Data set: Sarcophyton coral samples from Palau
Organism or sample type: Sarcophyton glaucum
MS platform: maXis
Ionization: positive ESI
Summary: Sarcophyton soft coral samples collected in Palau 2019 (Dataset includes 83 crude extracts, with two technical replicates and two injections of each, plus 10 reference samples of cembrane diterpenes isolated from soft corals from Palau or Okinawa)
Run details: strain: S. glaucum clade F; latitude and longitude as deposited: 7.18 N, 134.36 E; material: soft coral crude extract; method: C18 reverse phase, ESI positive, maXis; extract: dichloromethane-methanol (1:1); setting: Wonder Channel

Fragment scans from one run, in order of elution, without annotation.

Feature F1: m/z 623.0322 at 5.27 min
MZ	Relative intensity
623.032	100.00
540.004	74.87
477.986	30.11
558.015	25.77
393.964	16.81
455.983	15.28
475.989	14.68
541.008	10.23
413.971	10.22
415.967	10.00
331.946	7.56
457.980	5.33
351.953	5.14
289.933	5.09
263.152	4.35
353.948	3.55
395.960	3.54

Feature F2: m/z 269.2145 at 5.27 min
MZ	Relative intensity
269.214	100.00
213.149	92.87
157.081	81.64
147.096	79.74
199.132	79.49
159.096	75.73
171.098	75.54
119.061	65.48
145.080	62.30
185.115	56.25
133.079	49.19
105.044	47.46
173.114	43.36
121.077	41.38
143.065	40.97
227.165	38.09
187.130	34.64
93.043	31.64
131.064	31.59
95.058	30.52
183.099	29.42
155.065	29.05
107.060	28.34
211.133	24.13
161.113	23.94
197.115	21.85
172.104	21.35
158.087	20.59
214.153	19.68
149.110	18.81
170.090	18.81
226.156	16.93
156.071	16.58
201.144	16.48
175.132	14.40
225.148	14.29

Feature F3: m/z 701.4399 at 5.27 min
MZ	Relative intensity
327.220	100.00
397.191	83.25
337.169	83.11
399.208	55.13
699.386	27.44
385.194	24.90
385.225	19.98
398.196	19.49
383.214	18.05
338.170	15.62
328.227	14.90
387.207	14.21
341.199	12.33
325.205	11.40
355.179	9.66
401.221	9.65
387.240	9.63
371.177	8.93
339.179	8.67
384.218	8.62
400.211	8.26
381.196	7.09
369.198	6.46
382.198	5.93
383.180	5.27
357.197	5.19
326.209	4.98
219.084	4.89
356.187	4.86
369.161	4.67
386.189	4.66
357.163	4.57
685.375	4.47
681.376	4.35
381.169	4.26
343.221	4.17

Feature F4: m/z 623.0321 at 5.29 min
MZ	Relative intensity
623.032	100.00
540.005	78.82
477.986	28.75
558.015	23.66
393.965	17.73
475.991	15.92
455.984	14.35
413.973	9.60
415.968	9.22
541.007	9.07
331.945	7.77
351.952	5.90
457.981	5.54
289.933	4.42
269.925	3.45

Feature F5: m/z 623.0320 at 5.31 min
MZ	Relative intensity
623.032	100.00
540.005	82.10
477.986	30.41
558.016	26.01
393.965	19.67
475.990	18.25
455.984	15.79
415.968	11.83
413.971	10.02
541.007	9.56
331.946	7.88
351.953	6.05
289.932	5.14
457.980	5.12
353.948	4.26
291.929	3.90
373.956	3.61
125.969	3.49
329.949	3.44

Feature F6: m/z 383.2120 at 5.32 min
MZ	Relative intensity
381.196	100.00
383.211	71.73
321.175	10.82
197.114	10.60
145.080	10.52
157.082	10.09
169.084	8.92
183.099	7.84
143.064	7.57
155.065	7.38
119.062	6.84
105.044	6.52
211.133	6.22
323.191	5.40
341.199	5.39
131.063	5.36
159.099	5.19
253.183	5.00
199.130	4.95
172.104	4.57
93.043	4.30
133.080	4.18
185.116	3.79
81.041	3.74
147.095	3.60
171.096	3.56
121.077	3.46
107.061	3.42
109.075	3.42
209.116	3.42
181.082	3.39
141.048	3.36
161.115	3.32
129.047	3.25
91.028	3.10

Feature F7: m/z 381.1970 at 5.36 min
MZ	Relative intensity
381.197	100.00
169.080	33.08
133.079	31.42
159.097	30.76
157.081	27.93
121.077	25.02
197.115	24.60
173.116	24.02
171.096	21.56
211.132	20.90
160.100	20.61
105.044	20.10
339.184	19.96
253.181	19.30
109.077	19.08
145.079	18.36
155.063	17.92
341.198	16.83
119.060	16.26
213.146	15.89
147.097	15.67
107.061	15.38
93.044	15.16
165.062	15.10
161.112	14.95
321.174	14.59
301.203	14.22
158.086	14.15
131.062	14.07
163.089	12.99
144.071	12.55
185.113	12.41
199.132	12.26
183.098	11.90
143.065	11.76
147.058	11.68

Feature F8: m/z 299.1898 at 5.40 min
MZ	Relative intensity
145.080	100.00
143.064	66.70
131.063	65.97
173.078	61.57
147.059	59.81
157.082	59.38
119.063	57.81
155.065	52.15
169.083	52.10
117.045	51.51
105.044	49.07
183.099	48.66
187.094	46.83
159.097	43.16
171.098	42.24
149.075	41.89
241.146	41.21
133.079	39.21
197.116	37.89
161.077	37.87
107.060	37.74
299.189	35.62
129.046	32.40
253.182	32.40
147.096	30.59
195.099	30.32
211.133	29.59
93.043	29.35
181.082	28.52
173.114	27.81
175.094	27.81
209.115	27.39
91.027	25.44
213.113	24.98
121.078	24.89
159.060	23.29

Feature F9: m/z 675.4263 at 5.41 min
MZ	Relative intensity
337.168	100.00
673.409	51.27
359.249	31.05
357.194	29.57
359.211	29.30
675.419	29.25
361.226	24.87
355.182	24.77
338.175	23.33
672.396	22.50
339.184	18.91
358.201	14.54
367.181	13.10
299.191	12.51
107.060	12.45
655.397	11.33
327.220	10.66
159.096	10.42
297.178	10.27
358.169	10.21
597.394	9.79
551.388	9.72
133.080	9.26
569.398	8.75
553.402	8.71
360.245	8.64
356.182	8.54
119.063	8.23
343.173	7.86
343.216	7.79
362.229	7.45
147.097	7.21
336.172	6.97
199.128	6.80
335.165	6.66
657.409	6.66

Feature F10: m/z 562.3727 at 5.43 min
MZ	Relative intensity
562.372	100.00
104.081	64.50
132.080	18.25
105.085	4.16

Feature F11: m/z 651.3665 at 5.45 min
MZ	Relative intensity
337.169	100.00
339.184	31.32
338.172	21.17
611.406	11.16

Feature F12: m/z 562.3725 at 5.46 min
MZ	Relative intensity
562.373	100.00
104.081	62.70
132.080	22.89
133.082	3.43
105.085	2.87
86.069	2.01
252.131	1.93

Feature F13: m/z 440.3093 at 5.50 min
MZ	Relative intensity
374.294	100.00
381.197	74.95
438.295	48.29
266.272	37.48
321.172	31.37
98.957	29.32
375.297	22.00
399.209	19.03
159.095	18.40
383.214	16.05
382.197	15.66
253.184	14.79
220.152	14.75
154.991	14.51
169.080	14.17
133.078	13.77
145.080	13.26
75.015	13.09
299.283	13.02
440.308	12.51
173.002	12.46
284.283	12.05
107.059	12.00
397.265	11.83
161.112	11.77
147.096	10.97
71.054	10.57
375.177	9.83
197.114	9.77
343.147	8.74
373.162	8.74
81.041	8.69
173.080	8.51
187.092	8.46
339.184	8.29
105.044	8.23

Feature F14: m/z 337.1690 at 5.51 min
MZ	Relative intensity
337.168	100.00
171.099	16.17
133.078	14.26
187.129	10.71
159.097	10.28
131.063	9.31
157.080	8.83
121.078	8.79
143.064	8.39
105.046	8.26
95.058	8.18
81.041	8.09
173.113	8.09
137.075	6.91
169.082	6.91
119.061	6.60
183.099	6.60
136.101	5.95
145.079	5.95
335.214	5.90
191.120	5.73
129.049	5.29
147.057	5.16
172.102	5.16
335.155	5.16
111.053	4.90
120.064	4.85
109.038	4.81
79.023	4.77
158.085	4.77
189.146	4.77
173.076	4.72
147.093	4.59
195.098	4.59
117.047	4.55
163.094	4.50

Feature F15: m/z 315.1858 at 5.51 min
MZ	Relative intensity
147.096	100.00
133.079	99.95
119.061	92.77
105.044	91.55
145.081	85.69
131.063	77.49
157.080	76.76
107.061	75.54
143.065	70.26
173.114	61.08
159.097	60.94
169.082	60.11
171.098	58.89
195.101	55.32
185.115	53.61
121.077	51.66
91.026	50.39
93.042	50.05
197.115	49.15
161.077	48.17
183.098	45.61
159.059	41.26
117.046	38.38
181.083	37.77
155.063	36.91
175.093	36.91
211.132	36.23
121.042	35.67
135.095	35.11
213.113	34.69
135.057	34.40
147.059	34.23
201.111	33.11
95.058	32.59
173.078	32.35
129.046	32.30

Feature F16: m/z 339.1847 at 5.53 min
MZ	Relative intensity
119.061	100.00
189.145	91.89
339.184	85.45
157.080	73.93
337.170	70.12
133.079	66.60
131.065	64.70
145.080	58.74
171.099	57.47
95.059	54.25
129.047	52.78
255.199	49.27
173.113	47.46
143.063	47.19
91.026	46.75
149.111	45.85
93.044	45.48
147.094	45.21
121.077	43.68
185.115	42.41
175.131	41.97
105.045	40.97
181.083	38.72
155.066	34.67
169.084	34.67
135.059	33.94
147.059	33.30
161.075	32.03
107.060	30.86
161.112	30.05
187.131	30.05
117.047	29.05
159.096	28.88
301.205	28.78
205.141	27.34
217.143	26.00

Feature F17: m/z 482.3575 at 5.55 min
MZ	Relative intensity
104.081	100.00
184.056	89.26
482.357	54.30
124.977	27.95
86.068	13.20
105.085	7.00
185.059	5.72
166.043	4.96

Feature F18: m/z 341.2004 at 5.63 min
MZ	Relative intensity
339.185	100.00
341.200	48.41
285.210	4.87
177.145	4.60
240.254	3.73
145.081	3.20

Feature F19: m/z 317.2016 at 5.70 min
MZ	Relative intensity
145.079	100.00
119.062	90.23
131.063	84.91
143.064	84.57
105.044	80.96
157.081	77.78
133.078	75.98
159.097	72.12
317.203	67.63
107.061	66.70
169.083	65.28
155.065	61.43
161.076	61.18
147.095	58.94
171.099	57.18
121.041	54.00
175.094	53.47
197.116	52.54
183.099	51.51
149.075	50.24
93.043	49.19
147.059	46.97
185.115	46.95
173.113	46.00
135.058	45.04
121.077	44.75
199.131	42.77
163.093	40.31
189.110	39.77
135.095	38.82
211.132	38.62
81.041	37.16
161.113	36.87
129.047	36.08
187.130	34.42
299.190	33.59

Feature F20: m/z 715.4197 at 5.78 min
MZ	Relative intensity
357.196	100.00
715.420	96.19
358.200	22.56
399.209	17.46
381.197	15.71
299.189	13.89
359.211	10.56
355.178	8.26
253.184	7.39
355.216	7.04
713.403	5.74
339.185	5.73
382.199	5.53
359.248	5.15
400.211	4.72
655.394	4.56
321.171	3.53
281.178	3.41
197.115	3.27

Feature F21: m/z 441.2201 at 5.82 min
MZ	Relative intensity
381.197	100.00
382.200	24.00
321.173	14.58
441.218	3.97
383.205	3.58
322.176	3.36

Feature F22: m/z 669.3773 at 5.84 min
MZ	Relative intensity
669.376	100.00
353.165	50.83
339.183	16.66
354.168	12.52
381.197	7.10
336.176	6.12
355.177	5.79
313.204	4.12
651.365	3.63
667.376	3.47
357.188	2.99
341.197	2.73
157.080	2.63
179.088	2.59
340.182	2.50
337.166	2.34
653.385	2.26
311.192	2.10
119.062	2.07
161.078	2.07
133.077	2.05
291.148	2.02
105.042	2.00
667.520	2.00
391.171	1.97
299.184	1.93
253.179	1.90
317.198	1.86
185.116	1.78
147.061	1.76
165.072	1.73
227.127	1.72
289.136	1.70
666.394	1.70
382.199	1.68
151.091	1.67

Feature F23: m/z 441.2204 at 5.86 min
MZ	Relative intensity
381.197	100.00
382.201	29.05
321.173	20.51
135.094	11.16
107.061	9.92
383.211	9.83
98.949	9.74
161.111	8.23
147.097	8.05
441.218	7.98
157.082	6.81
105.046	5.67
322.177	5.65
109.077	5.47
133.077	5.24
173.114	4.96
373.162	4.55
119.060	4.28
131.062	4.09
195.098	3.98
173.081	3.82
337.138	3.80
123.092	3.73
143.065	3.54
93.043	3.50
253.181	3.45
439.238	3.41
197.115	3.27
187.129	3.25
254.189	3.20
169.082	3.18
115.061	3.09
199.134	3.06
375.176	3.04

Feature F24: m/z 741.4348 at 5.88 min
MZ	Relative intensity
383.213	100.00
384.216	22.57
381.197	14.33
382.201	3.64

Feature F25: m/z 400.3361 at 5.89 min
MZ	Relative intensity
85.000	100.00
400.336	82.96
341.262	21.83
144.079	11.28
86.003	6.59
239.225	5.34
159.098	4.87
147.097	3.83
109.077	3.65
145.081	3.61
95.059	3.22
98.948	3.22

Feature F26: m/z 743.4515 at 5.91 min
MZ	Relative intensity
383.213	100.00
384.216	24.57
381.196	10.83
323.189	9.06
385.221	4.04
382.201	3.13

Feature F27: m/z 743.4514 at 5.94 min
MZ	Relative intensity
383.213	100.00
384.216	25.51
323.189	20.96
381.197	6.81
324.192	4.34
385.220	3.94

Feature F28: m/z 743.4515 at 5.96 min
MZ	Relative intensity
383.213	100.00
384.216	26.61
323.189	19.71
381.197	8.75
324.193	4.46
385.221	3.82

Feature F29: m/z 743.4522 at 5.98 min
MZ	Relative intensity
383.213	100.00
384.216	26.95
323.189	23.67
324.193	5.40
385.219	3.79

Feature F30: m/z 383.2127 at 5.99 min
MZ	Relative intensity
383.212	100.00
323.189	89.70
324.193	13.82
147.095	10.18
159.096	9.42
119.062	9.12
107.060	8.56
145.080	8.43
133.079	8.14
199.131	8.06
143.064	7.72
95.059	7.17
157.081	7.15
105.044	6.60
135.094	6.37
171.098	6.02
121.077	5.65
255.198	5.63
185.114	5.32
131.063	5.16
93.043	4.52
341.201	4.38
161.113	4.18
213.148	3.89
173.113	3.68
187.130	3.60
109.076	3.55
149.111	3.09
123.093	2.90
117.047	2.83
147.059	2.74

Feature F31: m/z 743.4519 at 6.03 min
MZ	Relative intensity
383.213	100.00
384.216	23.61
323.189	21.83
381.197	6.91
324.193	5.49
385.223	4.89

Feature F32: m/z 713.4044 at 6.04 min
MZ	Relative intensity
397.193	100.00
713.404	74.37
398.197	27.37
355.216	27.17
339.185	10.25
353.201	9.38
355.181	8.48
399.203	6.27
383.211	5.09
356.220	5.07
337.168	3.06

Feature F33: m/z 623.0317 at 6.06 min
MZ	Relative intensity
623.032	100.00
540.005	73.83
477.986	30.95
558.016	23.72
393.964	17.65
475.990	16.43
455.984	13.98
413.972	10.73
415.968	9.72
331.945	8.53
541.005	8.50
351.953	5.61
289.933	5.10
457.980	4.41
353.948	4.10

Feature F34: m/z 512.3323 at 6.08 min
MZ	Relative intensity
98.958	100.00
154.990	80.96
88.011	49.37
173.002	49.17
327.316	36.57
425.297	32.23
106.024	30.98
75.015	20.74
185.999	20.15
85.073	17.55
407.286	13.49
328.321	10.37
71.055	9.21
426.298	8.03
402.254	7.60
99.091	6.62
127.124	5.15
97.075	4.24
116.971	4.22
113.109	4.17
141.142	4.14
167.985	4.02
155.158	3.41
210.036	3.15
509.310	3.05
111.092	3.04

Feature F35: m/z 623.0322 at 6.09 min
MZ	Relative intensity
623.032	100.00
540.004	74.92
477.986	26.23
558.015	25.64
475.990	16.11
393.965	16.06
455.985	13.60
415.967	9.36
541.007	8.68
413.973	8.50
331.944	8.18
351.953	5.78
289.932	5.52
457.977	3.95
353.948	3.52

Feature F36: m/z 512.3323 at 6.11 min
MZ	Relative intensity
98.958	100.00
154.990	76.90
88.012	51.46
173.002	48.12
106.024	38.84
327.318	33.62
425.297	30.74
402.256	21.28
324.316	18.37
85.073	17.09
75.014	15.77
338.296	14.16
185.999	14.03
407.285	13.28
478.326	11.26
306.304	10.97
292.288	8.61
426.303	8.14
97.074	6.93
71.055	6.76
328.319	6.73
99.090	6.19
460.317	5.38
404.289	4.84
127.125	4.65
96.054	4.49
113.108	4.41
509.308	4.16
195.085	4.09
204.092	4.09
155.160	4.03
325.323	3.93
408.291	3.90
116.972	3.85
479.331	3.85
403.260	3.27

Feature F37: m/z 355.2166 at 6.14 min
MZ	Relative intensity
355.216	100.00
225.113	33.67
285.137	9.92
243.125	9.36
197.115	9.34
183.099	7.40
157.081	6.31
353.199	6.04
207.101	5.74
155.065	5.00
181.083	4.44
133.042	4.42
169.082	4.20
185.115	3.82
143.065	3.63
281.180	3.60
173.114	3.42
197.079	3.25
129.047	3.22
168.076	3.21
131.063	3.19
119.062	3.06
182.091	2.91
133.078	2.78
145.080	2.66
171.096	2.53
185.081	2.40
145.043	2.32
105.044	2.26
210.089	2.24
263.167	2.20
121.077	2.04
167.066	2.01
91.026	1.99
211.134	1.84
159.097	1.77

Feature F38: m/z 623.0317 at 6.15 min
MZ	Relative intensity
623.031	100.00
540.005	74.47
477.986	28.18
558.016	25.34
475.991	15.87
455.983	14.22
393.964	14.06
415.967	9.55
413.972	9.28
331.945	8.13
541.007	7.49
351.951	6.11
457.980	4.36
289.934	4.20

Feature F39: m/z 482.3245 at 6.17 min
MZ	Relative intensity
422.301	100.00
482.325	97.95
418.324	71.53
358.301	41.26
423.306	24.71
419.328	17.52
359.304	13.43
136.051	8.92
424.304	8.86
150.068	7.09
360.313	4.57
206.136	3.72
467.303	3.33
178.102	3.12

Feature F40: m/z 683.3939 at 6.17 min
MZ	Relative intensity
683.393	100.00
353.201	17.86
367.180	8.92
665.380	7.70
354.204	4.53
339.185	3.86
666.388	3.78
681.377	3.75
323.189	2.37
383.214	2.25
368.184	2.16
325.205	1.71
327.218	1.65
365.175	1.53
639.399	1.49
355.213	1.46
369.160	1.18
369.192	1.17
340.189	1.12
621.387	1.08
371.177	0.87
640.409	0.86
365.678	0.69
147.095	0.68
173.112	0.63
133.079	0.63
667.383	0.59
331.187	0.56
381.197	0.56
337.168	0.55
